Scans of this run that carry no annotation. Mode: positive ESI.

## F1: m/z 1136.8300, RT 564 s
309.2754 100
310.2814 29
311.2775 7
337.1022 4
1134.7622 4

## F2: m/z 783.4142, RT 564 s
101.0223 5
108.0835 5
111.0783 4
115.1080 4
117.0917 4
149.0235 5
149.0939 5
149.1352 4
150.0276 5
173.1526 5
191.0584 4
204.0563 5
255.2325 5
262.1150 4
272.2637 4
283.2606 4
337.1023 100
338.1069 36
365.1311 14
366.1420 6
469.3253 13
501.2776 6
549.4073 5
549.4446 6
561.4554 6
780.5782 6
780.6470 6
781.1307 8

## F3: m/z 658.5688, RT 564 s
117.0904 17
127.1476 17
137.1238 11
173.1510 23
232.1949 10
233.1694 15
258.1133 11
267.2288 13
269.2462 15
281.2419 11
282.2478 15
295.2672 10
307.2560 13
309.1232 16
309.2752 100
310.2805 23
311.2859 11
345.2014 10
347.2748 11
382.2542 11
407.3759 17
408.3756 17
459.3741 12
641.5724 35
655.5130 17
656.4821 19
656.5701 19
656.6033 11

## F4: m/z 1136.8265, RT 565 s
309.2763 100
310.2791 17

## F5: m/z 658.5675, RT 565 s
93.0952 11
95.0835 11
115.1085 11
134.8264 11
135.1128 12
173.1501 16
176.1400 11
179.1077 12
183.2179 12
217.1422 13
231.1874 18
233.1716 11
253.2067 14
267.1573 15
267.2270 16
269.2424 24
281.2436 45
309.2763 100
310.2757 12
311.2925 14
353.3245 11
617.4455 11
619.4875 11
641.5696 39
642.5681 12
655.5265 11
656.4888 19
656.5663 12

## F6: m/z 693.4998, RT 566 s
115.0661 39
117.0421 63
141.0481 20
148.9977 21
153.0280 29
173.0831 20
174.0854 40
209.1078 21
231.0612 21
233.0537 21
255.1279 100
275.0709 20
283.1489 29
309.1308 21
351.0739 25
364.9886 35
380.9546 25
414.7923 21
425.0979 20
425.1593 20
675.2936 21
678.3672 38
690.3002 34
690.3477 73
691.2182 50
691.2879 55
691.3481 65
691.7120 27

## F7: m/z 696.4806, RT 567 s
109.0217 10
116.0683 10
117.0415 9
126.9868 9
173.0831 14
183.0232 9
251.0648 11
255.1265 18
303.1454 9
309.1520 11
331.0630 9
336.9619 11
349.1127 9
352.9280 14
355.1329 13
359.0660 9
364.9858 14
377.1899 9
378.2136 9
380.9587 19
677.2890 9
684.7571 16
688.2169 15
693.2527 100
693.7497 87
694.2457 39
694.3420 13
694.7567 14

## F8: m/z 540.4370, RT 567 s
99.0024 7
101.0157 9
112.0351 7
113.0135 7
119.0367 7
133.0434 13
157.0648 7
175.0404 9
176.0455 7
177.0455 7
193.0432 29
195.0648 7
196.0613 7
211.0447 100
212.0492 13
221.0635 7
239.0638 10
282.1612 9
284.1747 7
295.1386 7
299.0547 7
299.1783 7
304.1395 7
329.2030 7
383.1001 8
522.2844 12
537.3303 10
538.3293 7

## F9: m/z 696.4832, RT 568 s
114.9830 5
115.0197 8
116.9949 9
173.0123 8
174.9899 13
176.9464 7
184.9849 4
231.0107 8
283.0265 6
297.0375 4
352.7982 5
358.9314 4
365.8470 4
380.8000 10
426.9520 6
560.9469 6
636.9671 6
684.4597 16
684.9603 7
692.9744 80
693.0504 7
693.4725 100
693.9769 48
694.4737 8
694.9672 12

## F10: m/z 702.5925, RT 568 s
131.9803 4
162.9415 12
163.9438 5
227.0169 7
238.9464 4
260.8945 5
282.0212 5
283.0332 11
309.0286 53
310.0298 15
311.0389 10
337.8341 5
342.8736 15
343.8806 6
359.8871 7
364.8410 100
697.9235 6
698.4273 16
698.9251 15
698.9934 6
699.9684 10
700.9639 16

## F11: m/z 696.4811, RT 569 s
115.0167 9
116.9948 6
173.0121 9
336.8274 5
380.8031 5
684.4694 10
684.9692 8
685.4691 6
686.9304 4
692.9727 100
693.4742 97
693.9728 54
694.4709 20
694.9720 5

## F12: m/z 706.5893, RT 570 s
283.1481 12
364.9873 100
365.9892 19
703.3489 10
704.3517 5

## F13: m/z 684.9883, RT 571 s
115.1089 51
117.0881 24
173.1509 100
175.1309 43
214.1553 42
231.1935 42
233.1724 39
269.7183 74
272.1923 21
298.7418 69
299.2386 27
301.2151 26
327.7591 36
328.2536 28
337.0995 21
339.1138 23
356.7862 25
357.2853 47
359.2502 23
359.7649 24
365.1343 53
366.1349 39
367.1437 40
401.2270 37
681.5525 33
682.6362 33
682.8305 25
683.1682 35

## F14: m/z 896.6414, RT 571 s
173.1517 42
174.1507 31
182.0946 24
185.1307 26
222.1332 28
233.1713 29
242.8542 24
279.2296 32
281.2475 25
283.2644 30
284.2653 25
332.1408 22
337.1025 27
365.1328 100
369.3166 23
428.3489 23
555.4523 24
557.4473 27
559.5189 46
560.5214 26
609.3646 22
617.4302 33
881.6957 26
893.6251 42
893.7313 27
893.9465 26
894.6820 37
894.7321 44

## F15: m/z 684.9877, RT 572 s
115.1085 54
173.1523 100
214.1546 49
231.1933 53
233.1758 43
243.1744 57
250.2051 38
269.7169 63
272.1947 27
280.2602 26
291.2142 32
298.7370 46
301.2281 39
328.2589 49
330.2333 36
338.1034 30
345.2058 29
347.2789 26
356.7798 44
365.1314 46
366.1336 53
367.1400 50
680.9807 28
681.5628 72
681.8479 45
681.9816 35
682.5732 76
682.6280 81

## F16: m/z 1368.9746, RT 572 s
115.1090 72
117.0881 76
173.1527 86
175.1281 66
221.1358 79
233.1745 66
261.9670 79
281.2531 76
284.8187 76
311.2825 100
349.1986 90
353.0776 76
365.1903 79
366.1432 96
426.8854 72
496.8881 72
513.9797 76
591.4474 72
594.3812 69
603.7973 69
773.6719 79
785.9249 69
802.6221 69
805.6045 69
835.5831 69
847.6549 69
1311.9441 69
1367.0142 72

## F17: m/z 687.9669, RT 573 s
91.1203 14
115.1098 40
117.0901 21
173.1517 49
185.1361 20
231.1927 22
232.1950 19
233.1732 26
241.1999 15
255.2285 33
269.7157 41
281.1965 16
283.2556 17
290.2328 16
298.7405 26
309.2803 17
327.7635 29
337.1035 18
356.7859 19
386.3120 14
397.2906 16
429.2678 23
617.5192 14
685.0155 69
685.1616 18
685.5137 100
686.0190 22
686.4279 18

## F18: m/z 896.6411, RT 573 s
115.1092 67
117.0903 42
133.0845 33
133.9805 25
173.1537 68
231.1940 59
233.1782 41
266.1411 25
283.2620 35
327.2855 25
337.1018 26
365.1299 100
366.1350 46
543.3826 26
549.4868 29
555.4303 27
557.4178 43
559.5097 38
589.4959 34
596.4724 27
675.4977 25
740.5069 31
813.7228 25
831.5424 26
893.6759 34
894.6415 29
894.6885 37
894.7383 37

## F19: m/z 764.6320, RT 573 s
109.1008 8
117.0853 8
141.1125 13
175.1385 8
193.1527 7
217.1597 7
283.2618 100
284.2671 22
299.2332 9
309.2898 9
338.0989 8
347.2888 9
348.7650 8
365.1389 22
365.3045 7
367.2031 8
378.2340 7
380.2255 8
577.4659 8
615.4806 9
698.4990 13
698.9979 9
745.6338 8
745.7478 8
747.6384 9
762.0588 9
762.5952 15
762.6703 22

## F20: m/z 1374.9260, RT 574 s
107.9658 30
135.0019 29
223.1241 42
270.9728 30
286.2197 29
309.2794 58
310.2694 30
362.8955 29
365.1321 25
366.1282 33
371.3062 29
445.7468 32
547.3870 30
629.4685 32
644.5952 29
661.6744 30
766.3678 28
771.6330 28
785.4905 29
851.6887 29
929.4232 29
949.3857 33
1036.6820 29
1037.5912 33
1224.5442 30
1370.0548 48
1371.0342 100
1372.0266 39

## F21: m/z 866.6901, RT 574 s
115.0718 10
132.9859 11
167.1775 10
173.1526 25
175.9501 10
191.0228 10
207.1323 10
233.1782 11
255.2312 100
256.2296 15
268.1624 10
283.2626 58
284.2675 16
285.2720 10
289.1602 10
294.9498 14
311.2265 10
337.1025 29
365.1300 21
394.2967 10
459.3781 11
561.6567 10
698.9984 10
732.1772 10
821.3232 10
863.5853 14
863.6630 16
864.6904 12

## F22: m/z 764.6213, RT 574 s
112.0843 6
115.0782 6
155.1257 11
173.1483 8
183.2098 5
195.1056 7
205.1029 5
210.9121 6
228.1803 7
233.0744 6
281.2485 9
283.2617 100
284.2646 23
285.2552 5
307.2573 14
311.2811 5
323.2859 13
337.0960 8
344.9032 6
415.3276 6
485.2836 6
495.8253 5
511.4005 6
699.9736 6
747.6656 7
761.6494 10
762.5934 7
762.6741 17

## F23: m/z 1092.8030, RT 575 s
109.0987 6
121.0978 5
133.0822 5
147.1148 6
148.1197 5
153.0920 4
193.0173 5
215.1837 5
237.9623 5
249.1375 4
288.2785 5
298.2745 5
307.2600 5
309.2774 100
310.2802 27
311.2806 9
335.2935 6
337.9125 4
365.1290 4
366.1541 5
385.3079 4
405.3320 5
617.5441 4
698.8087 6
708.8831 5
781.6041 5
794.5097 5
1013.7336 5

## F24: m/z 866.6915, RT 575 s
115.1124 12
207.1325 12
255.2291 100
256.2415 26
270.2189 12
281.9308 12
283.2595 66
284.2653 33
298.7455 14
304.2446 12
311.9287 13
337.1014 44
348.7505 15
351.8203 12
365.1293 15
388.2487 12
415.2713 12
423.8353 12
522.5938 17
549.4984 12
573.4509 15
585.3215 12
770.9879 13
780.4567 12
832.6043 13
859.6473 12
863.1817 16
864.7375 21

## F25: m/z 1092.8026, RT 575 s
166.0947 5
309.2773 100
310.2799 26
311.2833 7
320.2137 4
337.1185 4
724.5908 5
890.6578 5

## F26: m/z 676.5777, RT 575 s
241.2139 10
255.2309 14
256.2316 6
269.2454 16
273.1801 4
281.2433 14
282.2558 5
283.2616 39
284.2633 6
297.2801 5
309.2799 8
337.1022 71
338.1046 7
365.1352 100
366.1373 19
616.5225 4
659.5886 5
663.4448 7

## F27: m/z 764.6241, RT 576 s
109.0989 9
119.0816 7
147.1102 7
159.1256 8
161.0979 7
233.1740 7
269.2479 7
273.1999 9
275.1553 8
277.9292 8
283.2626 100
284.2648 26
285.2708 10
307.2606 13
311.3005 9
327.2283 8
337.1010 10
344.8445 7
365.1337 10
419.2635 7
446.3268 9
446.3772 7
533.4760 8
540.4326 7
755.2256 7
760.6801 8
761.6711 10
762.6719 27

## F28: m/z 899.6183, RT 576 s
115.1099 9
117.0907 14
173.1517 17
175.1329 9
206.1380 7
231.1926 7
233.1717 8
283.7130 6
297.2765 10
337.1031 16
338.1080 7
365.1371 21
487.3244 7
559.4301 6
585.4374 11
587.4951 7
591.4995 6
617.4065 6
633.6262 7
775.5572 7
817.7782 6
861.6520 7
888.6534 7
896.6794 100
897.1778 99
897.4347 8
897.6136 10
897.6817 43

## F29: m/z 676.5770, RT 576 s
105.0307 4
163.0728 9
241.2155 12
255.2301 15
269.2478 14
270.2522 6
283.2603 34
284.2638 10
298.2829 4
309.2771 7
337.1030 51
338.1045 8
365.1352 100
366.1361 22
673.5455 8
673.6219 5
675.0048 4

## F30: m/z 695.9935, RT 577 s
115.1099 41
117.0904 16
173.1516 100
174.1542 11
175.1329 22
185.1329 19
214.1542 41
231.1931 27
232.1960 16
233.1731 27
241.1991 15
243.1740 28
269.7188 26
272.1942 30
289.2367 17
291.2115 12
298.7401 19
299.2421 14
301.2172 13
330.2387 15
347.2763 12
385.8092 10
405.3197 14
679.4612 14
686.0303 9
687.9988 15
693.5341 40
694.0328 30

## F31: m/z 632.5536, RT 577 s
97.1007 5
109.0999 6
155.1012 5
187.1058 5
209.1261 6
222.2286 5
225.0440 6
241.2151 19
255.2294 5
267.1550 9
269.2424 14
272.2742 6
281.2463 6
282.2424 5
283.2609 100
284.2663 25
297.2780 18
309.2696 5
337.1001 5
339.2338 5
365.1433 6
373.1021 5
376.3542 12
433.3528 11
613.5758 5
615.5591 9
616.5670 6
630.5539 7

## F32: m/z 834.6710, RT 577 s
95.0817 13
115.1125 17
119.0861 14
123.1138 14
135.0045 14
135.1167 15
163.1511 14
165.1277 17
209.1865 14
231.0578 14
231.1908 25
269.2429 62
307.2603 14
309.2793 100
310.2821 82
311.2842 27
327.7575 15
347.2784 15
353.2279 17
365.1348 22
367.1383 14
389.2752 15
444.8373 15
541.9223 14
549.4926 14
587.4041 14
832.6815 18
832.7197 25

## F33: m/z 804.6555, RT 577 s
95.0848 21
96.0866 20
109.1052 13
115.1094 11
117.0919 12
121.1015 20
123.0829 13
193.1227 11
226.1251 11
272.1069 12
281.2461 100
282.2513 33
283.2601 41
291.1555 11
298.7493 12
307.2603 18
334.2538 11
337.1031 22
343.1411 11
357.2787 12
445.3280 14
718.5725 11
733.6479 12
801.1320 13
801.5854 18
802.0919 16
802.1325 12
802.5993 18

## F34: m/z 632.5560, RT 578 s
107.9660 5
217.1747 5
241.2165 16
242.2178 7
261.1080 6
269.2443 5
270.2460 8
281.1238 4
281.2487 12
282.2459 10
283.2617 100
284.0917 5
284.2650 27
297.2783 10
298.2752 7
299.2441 5
306.3291 4
313.2647 4
365.1380 5
433.3528 21
434.3537 6
445.8232 5
614.5746 5
615.5544 10
616.5521 4
629.4739 6
630.4726 6
630.5579 9

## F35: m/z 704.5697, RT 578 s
163.0738 10
164.0765 5
281.2485 8
309.2766 22
310.2817 6
365.1343 100
366.1359 18
367.1381 5
702.5377 5
702.6280 8

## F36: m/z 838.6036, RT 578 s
115.1116 25
141.1152 10
161.1283 10
177.1119 11
184.1829 10
227.2002 29
231.1968 10
255.2250 10
269.2473 28
270.2488 11
287.1662 10
309.2745 100
310.2836 23
311.2922 24
312.2933 11
337.1049 13
338.1032 14
365.1304 20
366.1493 16
480.5180 17
522.4715 11
540.4033 10
585.4733 15
587.4548 11
834.6973 37
835.5572 13
835.7073 53
836.7121 72

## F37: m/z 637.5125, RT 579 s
116.0784 41
129.0874 46
137.1238 45
155.0785 45
155.1058 45
227.1961 46
261.1053 43
267.1571 41
283.2647 57
284.2676 55
291.2090 41
293.1674 89
297.2075 43
301.1380 41
309.2790 45
311.2906 50
321.1139 41
325.1954 100
337.1034 91
338.1028 41
349.2848 43
364.2487 41
398.4049 43
634.4111 48
634.5349 46
635.4355 66
635.5526 41
635.5920 46

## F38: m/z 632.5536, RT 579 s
107.0813 6
135.1150 6
149.1279 6
241.2135 17
242.2188 5
255.1894 6
255.2293 10
256.2322 9
269.2492 22
269.7272 7
272.1915 6
281.2499 9
283.2598 100
284.2668 16
297.2769 22
298.2747 7
337.1013 7
365.1333 8
433.3543 8
434.3583 7
460.0215 6
482.3883 6
524.3989 6
615.5511 15
616.5533 8
617.5697 7
629.2338 8
630.5435 7

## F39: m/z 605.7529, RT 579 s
117.0917 7
171.1024 8
192.9482 7
250.2510 8
255.2289 25
256.2227 8
261.1086 16
262.1099 9
262.2526 21
267.1545 24
283.2570 10
301.2139 9
330.2305 8
361.9302 8
365.1331 100
366.1355 28
369.2658 8
388.2755 7
590.5600 19
598.1139 8
599.7676 12
600.7673 7
601.4251 7
602.7474 8
603.4678 9
603.5703 8
603.7953 12
604.1335 23

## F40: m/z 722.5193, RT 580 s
115.1132 12
173.1499 17
263.2269 8
281.2422 11
283.2620 100
284.2630 8
285.2634 9
309.2753 10
337.1060 10
365.1309 14
366.1525 11
381.1064 18
388.2719 9
397.3901 8
599.2776 9
713.2041 8
714.0366 16
714.5318 10
715.0298 11
718.6171 14
719.5367 9
719.6168 19
719.8760 8
719.9987 12
720.0463 12
720.2001 17
720.5298 10
720.6339 65

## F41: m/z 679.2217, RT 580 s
255.2294 6
283.2603 19
337.1023 49
338.1075 10
365.1346 100
366.1375 19
367.1395 5
676.6082 16
677.6061 6

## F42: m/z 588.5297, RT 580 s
151.0926 4
174.0119 4
183.2153 4
227.2007 6
242.2012 4
255.2296 28
267.2332 5
269.2434 7
281.2364 4
283.2605 100
284.2630 13
337.0971 4
345.2911 4
389.3242 16
390.3222 5
393.8351 4
395.3615 13
549.3660 4
571.5319 8
572.5350 4
573.5148 6
574.5176 4
585.4408 6

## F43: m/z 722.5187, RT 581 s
99.0791 15
115.1113 35
117.0888 21
173.1540 45
175.1327 18
231.1955 36
232.0778 16
233.1716 26
283.2640 100
284.2639 42
285.2684 17
289.2415 15
299.2413 24
308.2584 19
326.2050 21
337.1043 18
365.1393 21
381.1100 35
714.0457 37
718.6339 23
719.4675 15
720.0270 16
720.5164 21
720.5718 36
720.6365 91
720.8845 36

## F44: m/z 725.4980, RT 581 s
115.1093 14
117.0890 9
161.0917 8
173.1542 13
231.1972 10
265.2153 13
273.1874 8
283.2718 12
284.2642 12
337.1051 21
338.0984 9
363.2530 10
365.1318 11
369.2608 8
371.2395 7
381.1076 14
685.4399 16
714.5383 10
717.5273 7
721.3223 11
721.8829 8
722.3191 12
722.5533 80
722.9853 12
723.0538 100
723.3256 8
723.5590 52
723.8723 7

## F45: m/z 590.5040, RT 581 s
95.0831 9
107.9641 5
163.1488 6
175.1278 5
197.8737 5
207.2075 6
217.0345 5
227.2003 9
241.1758 5
255.2305 45
256.2316 8
257.2423 5
282.2789 6
283.2632 100
284.2658 23
285.2648 8
297.2762 7
337.1076 7
365.1384 8
389.3237 12
392.3345 5
395.3646 16
531.4909 5
571.5355 13
572.5241 8
573.5173 5
588.4421 5
588.5631 11

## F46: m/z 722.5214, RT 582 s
109.1010 12
115.1111 40
117.0891 40
159.1358 15
173.1510 43
174.1543 17
231.1962 17
233.1717 14
283.2615 90
284.2678 35
289.2385 13
308.2707 13
327.7610 12
369.2591 12
382.1144 13
387.2820 13
465.3383 13
602.4169 12
621.4050 13
714.0407 19
714.5430 32
715.0462 34
715.1995 16
715.5471 13
719.8918 16
719.9922 15
720.2125 21
720.6339 100

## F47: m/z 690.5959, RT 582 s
93.8855 11
115.1104 13
142.1183 9
214.1542 10
255.2302 100
256.2322 23
269.2437 19
269.7192 11
270.2048 10
281.2371 9
283.2613 50
295.2667 10
297.2756 15
298.2746 9
298.7388 9
301.2215 11
309.2764 18
310.2845 15
335.9862 10
337.1030 25
373.3286 9
377.2340 13
435.2202 10
634.5378 9
673.5996 12
679.7377 9
687.5035 14
687.6393 9

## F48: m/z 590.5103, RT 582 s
199.1669 12
227.1994 14
228.1957 4
241.2371 4
255.2312 23
256.2305 8
269.7148 4
272.2643 5
283.2604 100
284.2633 18
297.2733 6
351.2093 4
365.1334 11
389.3199 7
390.3334 6
571.5237 16
572.5267 5
573.5798 5
588.4674 6
588.5496 15

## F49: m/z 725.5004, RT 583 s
115.1110 4
117.0893 7
173.1523 15
231.1931 5
365.1321 4
714.0405 6
714.5328 9
722.5516 88
723.0550 100
723.5568 53

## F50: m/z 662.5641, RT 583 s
93.0417 7
109.1034 7
133.1009 7
226.1851 7
227.2006 17
235.1710 8
247.1650 8
255.2333 21
256.2344 10
269.2507 32
273.1838 7
281.2480 8
283.2616 100
291.2099 11
297.2726 13
301.2355 9
303.8914 7
309.2767 18
310.2772 23
311.2926 11
365.1312 11
404.3250 8
408.9515 8
510.8983 8
619.4554 7
659.5080 9
659.5817 16
660.6021 14

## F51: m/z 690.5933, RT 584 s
117.0899 14
122.0550 11
124.0709 14
147.1152 11
153.0924 11
161.0982 12
232.1805 10
255.2294 100
256.2333 19
269.2453 38
269.7219 11
271.2537 13
283.2632 54
284.2620 21
297.2744 18
298.2787 14
309.2757 33
310.2807 11
365.1258 16
365.2940 11
371.2267 11
381.1030 20
463.3678 18
619.5482 11
687.5262 17
688.0220 18
688.5235 17
688.6351 11

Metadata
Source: Homo sapiens
Instrument: maXis
Material: skin swab
Study: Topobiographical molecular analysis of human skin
